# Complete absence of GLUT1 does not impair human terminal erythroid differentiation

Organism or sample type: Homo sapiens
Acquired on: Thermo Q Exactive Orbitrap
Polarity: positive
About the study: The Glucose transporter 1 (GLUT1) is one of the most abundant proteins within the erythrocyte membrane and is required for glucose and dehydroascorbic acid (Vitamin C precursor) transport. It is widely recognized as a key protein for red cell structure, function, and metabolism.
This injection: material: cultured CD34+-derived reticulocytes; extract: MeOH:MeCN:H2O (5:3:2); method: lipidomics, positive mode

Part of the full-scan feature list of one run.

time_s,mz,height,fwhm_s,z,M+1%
147,829.577,3.4e4,10,-,-
147,797.514,3.1e4,9,-,-
147,193.122,3.0e4,35,-,-
147,477.281,2.7e4,26,-,-
147,178.050,2.4e4,16,-,-
148,886.615,1.2e5,9,1,43
148,399.346,1.1e5,6,-,-
148,625.518,7.7e4,8,-,-
148,826.557,7.3e4,18,-,-
148,698.475,6.5e4,10,-,-
148,824.541,5.4e4,12,-,-
148,241.180,4.9e4,5,-,-
148,650.464,4.0e4,5,-,-
148,980.278,3.5e4,124,-,-
148,868.605,3.1e4,13,-,-
148,1116.242,3.1e4,124,-,-
148,155.107,2.9e4,111,-,-
149,794.530,1.2e5,8,-,-
149,830.591,8.7e4,10,1,45
149,773.515,7.4e4,12,-,-
149,762.559,6.3e4,5,-,-
149,852.537,5.9e4,8,-,-
149,171.101,4.3e4,78,-,-
149,489.317,3.2e4,9,-,-
149,223.169,2.8e4,29,-,-
149,161.014,2.6e4,27,-,-
150,754.537,1.4e5,6,1,51
150,854.555,4.1e4,16,-,-
150,527.318,3.1e4,30,-,-
150,184.170,2.8e4,30,-,-
152,832.613,9.3e4,14,-,-
152,934.674,9.1e4,5,-,-
152,783.535,7.8e4,19,-,-
152,405.300,7.0e4,7,-,-
152,448.269,3.7e4,107,-,-
153,948.618,1.3e5,4,1,68
153,989.645,7.3e4,9,1,70
153,631.503,6.5e4,8,-,-
153,778.500,3.7e4,10,-,-
153,218.107,3.1e4,112,-,-
154,784.547,1.2e5,23,-,-
154,780.516,1.2e5,17,1,40
154,770.568,5.8e4,9,-,-
154,763.509,5.0e4,13,-,-
154,808.548,4.2e4,16,-,-
156,786.563,1.5e5,10,1,57
156,886.557,1.5e5,8,-,-
156,780.553,7.4e4,9,-,-
156,251.047,2.5e4,14,-,-
156,197.117,2.5e4,16,-,-
157,827.524,9.8e4,4,-,-
157,828.536,9.6e4,16,-,-
157,463.378,9.5e4,7,-,-
157,385.274,9.0e4,9,-,-
157,441.297,8.9e4,8,-,-
157,726.506,8.3e4,13,-,-
157,845.530,6.5e4,9,-,-
157,623.571,6.1e4,8,-,-
157,810.563,4.8e4,12,1,65
157,275.164,3.9e4,8,-,-
157,806.567,3.3e4,5,-,-
157,493.312,2.7e4,13,-,-
157,720.495,2.5e4,5,-,-
158,746.510,1.2e5,10,1,52
158,699.542,8.0e4,5,-,-
158,785.550,6.1e4,21,-,-
158,732.517,5.3e4,5,-,-
158,445.255,2.6e4,6,-,-
158,401.264,2.5e4,14,-,-
160,808.584,1.2e5,12,1,55
160,717.553,9.4e4,7,-,-
160,829.539,8.6e4,8,-,-
160,445.367,8.5e4,8,-,-
160,847.547,7.6e4,5,-,-
160,850.595,6.6e4,14,-,-
160,806.533,4.9e4,13,-,-
160,869.529,4.7e4,5,-,-
160,181.170,3.2e4,29,-,-
161,752.521,1.5e5,4,-,-
161,491.384,1.4e5,6,-,-
161,424.426,1.3e5,4,-,-
161,860.645,7.7e4,6,-,-
161,417.259,5.2e4,57,-,-
161,170.165,4.0e4,42,-,-
162,534.451,6.3e4,8,-,-
162,183.102,4.0e4,48,-,-
162,496.421,3.0e4,21,-,-
162,267.159,2.9e4,14,-,-
163,805.610,1.0e5,9,-,-
163,537.535,1.0e5,6,-,-
163,786.524,9.9e4,6,-,-
163,806.556,8.0e4,5,-,-
163,760.513,7.6e4,5,1,41
163,1287.824,7.1e4,5,-,-
163,829.676,6.7e4,12,-,-
163,473.286,4.4e4,57,-,-
165,1170.763,9.0e4,5,-,-
165,824.543,8.9e4,8,-,-
165,1145.759,8.1e4,5,1,77
165,831.553,4.7e4,5,-,-
165,195.138,3.7e4,108,-,-
166,651.533,1.1e5,5,-,-
166,435.270,4.2e4,49,-,-
166,391.320,3.2e4,5,-,-
166,182.190,3.1e4,43,-,-
167,906.598,1.2e5,5,-,-
167,884.648,8.8e4,6,-,-
167,665.618,7.9e4,6,-,-
167,1299.823,6.3e4,13,1,91
167,771.625,5.1e4,5,-,-
167,489.280,4.1e4,18,-,-
167,421.254,3.6e4,18,-,-
167,415.244,3.5e4,48,-,-
167,443.275,2.9e4,6,-,-
169,483.415,1.5e5,5,-,-
169,425.362,1.2e5,6,-,-
169,377.228,4.2e4,48,-,-
169,373.233,3.5e4,44,-,-
169,549.338,3.1e4,16,-,-
171,653.549,1.5e5,6,-,-
171,812.611,1.2e5,10,1,66
171,261.180,5.4e4,59,-,-
171,468.389,3.9e4,19,-,-
172,760.487,1.3e5,8,-,-
172,1265.817,1.2e5,4,-,-
172,436.233,4.8e4,83,-,-
175,259.169,1.4e5,4,-,-
175,752.520,1.4e5,8,-,-
175,916.649,8.5e4,5,-,-
177,313.273,1.3e5,6,-,-
177,196.143,1.2e5,5,-,-
177,205.110,5.5e4,42,-,-
180,184.069,1.0e5,11,-,-
181,159.041,7.5e4,11,-,-
181,438.379,6.3e4,24,-,-
181,235.169,3.7e4,35,-,-
182,361.273,1.3e5,5,-,-
184,159.033,7.3e4,41,-,-
185,764.558,1.5e5,5,-,-
185,800.610,1.1e5,5,-,-
185,225.108,4.2e4,18,-,-
185,241.026,3.8e4,26,-,-
186,158.972,1.2e5,45,-,-
186,888.643,1.2e5,6,-,-
186,389.304,9.8e4,4,-,-
186,873.653,7.6e4,4,-,-
186,260.056,6.8e4,14,-,-
186,230.248,5.0e4,113,-,-
186,186.079,4.5e4,22,-,-
186,218.070,4.4e4,40,-,-
186,473.265,4.2e4,12,-,-
186,475.301,4.0e4,18,-,-
186,368.425,3.6e4,27,-,-
186,417.259,3.2e4,8,-,-
187,611.539,1.1e5,8,-,-
187,826.568,1.1e5,8,-,-
187,730.570,1.0e5,8,-,-
187,201.002,3.1e4,31,-,-
187,986.234,3.0e4,13,-,-
189,181.014,1.3e5,55,-,-
189,217.105,9.6e4,21,-,-
189,241.122,4.3e4,21,-,-
189,617.180,3.5e4,43,-,-
189,764.519,2.8e4,8,-,-
190,279.148,9.3e4,44,-,-
190,260.154,6.4e4,22,-,-
190,157.975,5.6e4,54,-,-
190,273.167,4.9e4,31,-,-
190,203.034,4.7e4,29,-,-
190,238.061,4.5e4,50,-,-
190,182.022,3.5e4,30,-,-
190,326.378,3.0e4,39,-,-
190,145.134,2.7e4,22,-,-
191,218.106,4.1e4,29,-,-
191,172.976,3.7e4,26,-,-
191,175.064,2.8e4,22,-,-
193,177.043,3.8e4,31,-,-
194,176.983,4.6e4,40,-,-
194,724.527,3.1e4,13,-,-
194,175.985,2.7e4,28,-,-
195,484.156,6.9e4,26,-,-
195,263.092,6.1e4,33,-,-
195,261.131,6.0e4,21,-,-
195,222.065,2.8e4,22,-,-
195,202.994,2.6e4,20,-,-
195,424.364,2.5e4,7,-,-
195,128.107,2.3e4,25,-,-
197,244.061,4.6e4,29,-,-
197,221.222,4.1e4,18,-,-
198,878.699,1.4e5,5,-,-
199,500.129,3.0e4,18,-,-
199,526.203,2.5e4,17,-,-
199,216.053,2.2e4,10,-,-
201,570.457,2.0e4,5,-,-
202,414.270,5.0e4,47,-,-
202,1117.243,2.4e4,17,-,-
203,601.487,6.2e4,37,1,49
203,262.150,4.1e4,44,-,-
203,261.088,3.1e4,25,-,-
204,457.137,3.5e4,22,-,-
